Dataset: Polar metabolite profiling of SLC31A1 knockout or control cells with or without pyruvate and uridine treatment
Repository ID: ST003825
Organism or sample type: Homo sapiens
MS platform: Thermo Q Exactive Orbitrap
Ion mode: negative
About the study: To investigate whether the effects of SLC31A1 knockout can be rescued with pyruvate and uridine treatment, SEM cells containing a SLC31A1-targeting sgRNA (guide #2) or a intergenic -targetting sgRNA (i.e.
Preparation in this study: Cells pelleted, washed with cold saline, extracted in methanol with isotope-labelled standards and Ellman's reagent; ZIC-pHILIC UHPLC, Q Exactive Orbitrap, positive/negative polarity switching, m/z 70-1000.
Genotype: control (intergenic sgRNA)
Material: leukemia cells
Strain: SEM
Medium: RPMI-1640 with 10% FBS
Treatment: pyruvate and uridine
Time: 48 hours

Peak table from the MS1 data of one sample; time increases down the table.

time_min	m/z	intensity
9.28	494.082	1.0e5
9.28	246.034	1.0e5
9.28	226.036	1.0e5
9.28	365.074	9.8e4
9.28	281.052	9.7e4
9.28	521.059	9.5e4
9.28	325.998	8.3e4
9.30	293.052	4.6e5
9.30	197.007	4.2e5
9.30	127.999	3.9e5
9.30	251.041	3.8e5
9.30	324.066	3.2e5
9.30	125.024	2.7e5
9.30	248.050	2.1e5
9.30	149.046	2.0e5
9.30	497.078	1.8e5
9.30	275.013	1.4e5
9.30	232.046	1.2e5
9.30	285.025	1.1e5
9.30	427.109	1.0e5
9.30	303.054	9.9e4
9.30	294.084	9.7e4
9.30	515.088	9.1e4
9.30	322.078	9.0e4
9.30	243.015	8.8e4
9.30	338.045	7.7e4
9.32	345.083	2.1e5
9.33	138.002	3.9e5
9.33	363.057	3.7e5
9.33	361.022	3.2e5
9.33	489.069	2.9e5
9.33	467.106	1.9e5
9.33	505.063	1.7e5
9.33	177.004	1.6e5
9.33	150.002	1.3e5
9.33	439.110	1.0e5
9.33	278.002	9.5e4
9.33	488.074	8.9e4
9.33	396.067	8.2e4
9.33	618.102	7.5e4
9.34	593.118	9.1e4
9.35	265.020	2.5e5
9.35	319.080	2.0e5
9.35	116.035	1.8e5
9.35	145.051	1.5e5
9.35	276.073	1.4e5
9.35	382.964	1.2e5
9.35	293.176	1.1e5
9.35	144.030	1.1e5
9.35	248.078	1.1e5
9.35	236.998	1.1e5
9.35	459.059	9.0e4
9.35	427.075	8.3e4
9.37	381.981	4.0e5
9.37	327.048	3.0e5
9.37	349.042	2.9e5
9.37	229.036	2.8e5
9.37	344.061	2.4e5
9.37	73.029	2.3e5
9.37	183.030	2.2e5
9.37	377.073	2.2e5
9.37	535.027	2.1e5
9.37	411.105	1.9e5
9.37	273.025	1.9e5
9.37	394.064	1.6e5
9.37	100.012	1.5e5
9.37	121.041	1.4e5
9.37	355.052	1.3e5
9.37	279.072	1.2e5
9.37	367.089	1.2e5
9.37	399.079	9.4e4
9.37	350.976	8.1e4
9.37	365.084	7.5e4
9.39	426.956	1.2e6
9.40	102.056	9.3e5
9.40	152.060	8.7e5
9.40	88.004	6.7e5
9.40	74.025	6.7e5
9.40	104.035	5.6e5
9.40	121.030	5.3e5
9.40	390.081	2.2e5
9.40	130.015	2.2e5
9.40	278.999	1.9e5
9.40	147.043	1.7e5
9.40	183.971	1.7e5
9.40	160.025	1.6e5
9.40	127.051	1.4e5
9.40	226.036	1.0e5
9.40	493.119	9.1e4
9.40	438.087	8.3e4
9.40	313.078	7.9e4
9.42	130.051	3.8e5
9.42	168.028	2.8e5
9.42	114.020	2.2e5
9.42	168.012	1.1e5
9.42	115.040	9.5e4
9.42	150.044	8.4e4
9.44	350.074	1.3e5
9.45	534.123	5.6e5
9.45	175.009	2.8e5
9.45	227.961	2.4e5
9.45	175.002	2.2e5
9.45	203.020	2.2e5
9.45	185.969	1.5e5
9.45	100.988	1.1e5
9.45	230.067	9.9e4
9.45	231.015	9.8e4
9.45	280.983	9.8e4
9.45	365.073	9.4e4
9.45	156.030	7.8e4
9.47	214.049	1.2e6
9.47	201.040	3.0e5
9.47	136.040	2.4e5
9.47	358.091	1.5e5
9.47	229.959	1.0e5
9.47	387.057	7.5e4
9.49	401.016	1.9e5
9.50	154.028	2.5e5
9.50	329.112	1.8e5
9.50	144.030	1.1e5
9.50	211.002	1.0e5
9.52	78.959	7.2e5
9.52	550.117	4.7e5
9.52	205.035	2.7e5
9.52	225.065	1.7e5
9.52	95.962	1.6e5
9.52	118.051	1.6e5
9.52	125.995	1.1e5
9.52	164.035	8.5e4
9.55	168.043	1.4e6
9.55	132.030	1.4e6
9.55	122.985	4.6e5
9.55	218.036	4.3e5
9.55	122.025	3.6e5
9.55	152.012	3.1e5
9.55	242.080	2.5e5
9.55	175.088	2.3e5
9.55	280.036	1.9e5
9.55	283.067	1.3e5
9.55	200.986	1.3e5
9.55	84.009	1.2e5
9.55	110.991	1.1e5
9.55	733.187	1.1e5
9.55	120.999	1.0e5
9.55	246.062	1.0e5
9.55	177.997	8.3e4
9.57	137.041	8.1e5
9.57	374.086	6.1e5
9.57	98.025	2.8e5
9.57	220.033	1.9e5
9.57	300.049	1.9e5
9.57	245.063	1.8e5
9.57	118.030	1.8e5
9.57	154.003	1.8e5
9.57	228.064	1.2e5
9.57	112.004	1.1e5
9.57	255.015	1.0e5
9.57	142.051	9.8e4
9.57	185.112	9.1e4
9.57	408.115	8.9e4
9.57	112.040	8.6e4
9.57	172.958	7.7e4
9.57	226.084	7.6e4
9.59	689.129	7.9e4
9.60	307.065	9.1e5
9.60	175.033	4.8e5
9.60	566.115	2.8e5
9.60	175.036	1.9e5
9.60	508.055	1.7e5
9.60	118.999	1.5e5
9.60	167.035	1.5e5
9.60	405.029	1.2e5
9.60	197.057	1.2e5
9.60	153.946	9.7e4
9.60	290.991	8.6e4
9.60	230.067	8.1e4
9.60	291.008	7.9e4
9.62	686.126	5.8e5
9.62	477.069	2.1e5
9.62	155.035	1.4e5
9.64	431.077	1.0e6
9.64	319.031	9.1e5
9.64	507.062	3.1e5
9.65	267.072	5.4e5
9.65	291.084	4.2e5
9.65	393.068	2.5e5
9.65	331.049	2.2e5
9.65	151.051	1.5e5
9.65	189.041	1.5e5
9.65	568.130	1.5e5
9.65	160.041	1.3e5
9.65	156.001	1.3e5
9.65	199.171	1.2e5
9.65	179.046	1.0e5
9.65	171.103	9.7e4
9.65	525.037	9.5e4
9.65	567.118	9.5e4
9.65	166.054	9.2e4
9.65	154.048	8.7e4
9.65	423.115	8.6e4
9.65	156.996	8.2e4
9.67	76.970	4.9e5
9.67	193.008	2.2e5
9.67	197.977	1.7e5
9.67	247.094	1.5e5
9.67	161.036	1.1e5
9.67	196.062	1.1e5
9.70	193.035	9.7e5
9.70	475.067	9.7e5
9.70	249.062	4.5e5
9.70	221.030	2.8e5
9.70	147.023	2.0e5
9.70	191.010	2.0e5
9.70	405.086	1.3e5
9.70	318.047	1.3e5
9.70	140.035	9.6e4
9.72	335.043	4.1e5
9.72	274.057	3.1e5
9.72	363.037	2.8e5
9.72	495.080	2.0e5
9.72	529.085	1.9e5
9.72	487.094	1.7e5
9.72	469.084	1.6e5
9.72	413.066	1.4e5
9.72	380.052	9.6e4
9.72	365.084	8.8e4
9.72	71.014	9.5e5
9.72	171.007	8.4e5
9.72	218.031	7.3e5
9.72	219.051	7.1e5
9.72	359.062	4.0e5
9.72	395.084	3.2e5
9.72	353.073	2.2e5
9.72	353.054	1.6e5
9.72	457.056	1.5e5
9.72	289.056	1.5e5
9.72	150.002	1.2e5
9.72	183.030	1.1e5
9.72	343.030	1.0e5
9.72	510.076	9.8e4
9.72	229.012	9.4e4
9.72	379.033	9.3e4
9.72	362.042	9.2e4
9.72	382.985	9.2e4
9.74	337.078	1.7e5
9.75	83.014	1.4e6
9.75	300.036	1.2e5
9.75	100.988	9.5e4
9.75	115.076	8.9e4
9.75	294.994	8.9e4
9.77	584.125	3.0e5
9.77	152.981	2.8e5
9.77	191.028	2.0e5
9.77	602.135	1.2e5
9.77	185.987	1.0e5
9.77	382.081	8.5e4
9.79	361.040	8.8e4
9.79	189.052	3.7e5
9.79	217.016	1.8e5
9.79	94.030	1.0e5
9.79	112.004	9.5e4
9.79	505.104	9.3e4
9.79	504.008	8.9e4
9.79	322.079	8.6e4
9.81	275.041	1.4e6
9.81	426.056	1.1e6
9.82	390.037	6.4e5
9.82	443.014	4.6e5
9.82	228.051	4.3e5
9.82	217.035	3.6e5
9.82	78.959	3.6e5
9.82	365.054	3.5e5
9.82	347.043	2.7e5
9.82	441.050	1.7e5
9.82	248.078	1.4e5
9.82	579.963	1.3e5
9.82	481.039	1.3e5
9.82	511.074	1.3e5
9.82	523.073	1.3e5
9.82	347.061	1.1e5
9.82	329.052	9.7e4
9.82	154.994	9.2e4
9.82	364.057	8.8e4
9.84	130.999	5.5e5
9.84	73.029	3.7e5
9.84	515.056	3.2e5
9.84	853.059	2.6e5
9.84	466.002	2.2e5
9.84	423.040	2.0e5
9.84	208.047	1.9e5
9.84	318.095	1.6e5
9.84	331.031	1.6e5
9.84	185.009	8.7e4
9.84	109.029	8.2e4
9.86	640.029	1.4e5
9.86	461.025	1.1e5
9.86	658.036	1.1e5
9.86	444.017	1.1e5
9.87	71.014	1.1e6
9.87	346.056	1.0e6
9.87	447.991	3.4e5
9.87	290.968	2.5e5
9.87	335.976	9.4e4
9.87	281.028	9.3e4
9.87	227.202	8.7e4
9.87	379.966	8.6e4
9.89	397.043	7.4e4
9.89	245.971	9.8e5
9.89	134.047	5.1e5
9.89	425.004	4.4e5
9.89	191.029	2.9e5
9.89	533.066	2.8e5
9.89	177.041	2.7e5
9.89	191.012	2.7e5
9.89	129.015	2.3e5
9.89	177.004	1.5e5
9.89	190.950	1.3e5
9.89	355.052	1.1e5
9.89	541.085	1.0e5
9.89	99.020	8.7e4
9.89	100.988	7.5e4
9.89	345.083	7.4e4
9.91	381.049	4.2e5
9.91	578.961	3.3e5
9.91	368.009	1.2e5
9.92	302.534	1.5e6
9.92	165.060	2.4e5
9.92	100.012	2.2e5
9.92	207.051	1.6e5
9.92	559.097	1.2e5
9.92	174.013	1.1e5
9.92	208.986	9.4e4
9.92	115.076	9.3e4
9.92	381.543	9.1e4
9.92	88.040	8.2e4
9.94	112.012	4.6e5
9.94	178.992	2.6e5
9.94	202.072	2.2e5
9.94	249.025	1.1e5
9.94	147.078	1.1e5
9.94	321.065	1.0e5
9.94	129.059	8.6e4
9.94	191.091	8.4e4
9.94	512.089	7.9e4
9.94	163.051	7.6e4
9.96	232.055	1.1e5
9.97	303.036	4.6e5
9.97	377.034	1.1e5
9.97	313.044	8.8e4
9.99	231.051	1.4e6
9.99	424.043	9.5e5
9.99	406.032	8.1e5
9.99	417.053	5.8e5
9.99	320.063	3.9e5
9.99	440.998	3.2e5
9.99	118.998	2.0e5
9.99	531.051	1.8e5
9.99	421.024	1.4e5
9.99	233.011	1.1e5
9.99	459.008	1.0e5
9.99	112.004	9.7e4
9.99	400.045	9.5e4
9.99	140.035	9.2e4
10.01	613.143	1.3e5
10.01	283.067	1.2e5
10.01	223.025	7.9e4
10.02	197.996	1.6e5
10.04	399.042	6.9e5
10.04	408.031	4.2e5
10.04	634.047	3.4e5
10.04	438.982	2.5e5
10.04	166.015	2.0e5
10.04	456.993	1.8e5
10.04	479.085	1.6e5
10.04	755.080	1.2e5
10.04	241.036	9.3e4
10.04	134.025	8.5e4
10.06	598.103	1.7e5
10.06	656.025	9.6e4
10.07	437.019	5.8e5
10.07	112.988	5.2e5
10.07	154.003	1.5e5
10.07	189.021	1.5e5
10.07	77.013	1.1e5
10.07	343.078	8.8e4
10.07	246.062	7.8e4
10.09	424.026	1.1e6
10.09	201.004	8.5e5
10.09	228.997	4.9e5
10.09	118.998	3.1e5
10.09	294.083	1.3e5
10.09	199.170	1.3e5
10.09	549.094	1.1e5
10.09	310.989	8.7e4
10.09	289.069	8.4e4
10.09	387.058	8.2e4
10.11	593.101	1.0e5
10.12	251.041	1.7e5
10.12	139.004	1.3e5
10.12	170.046	8.6e4
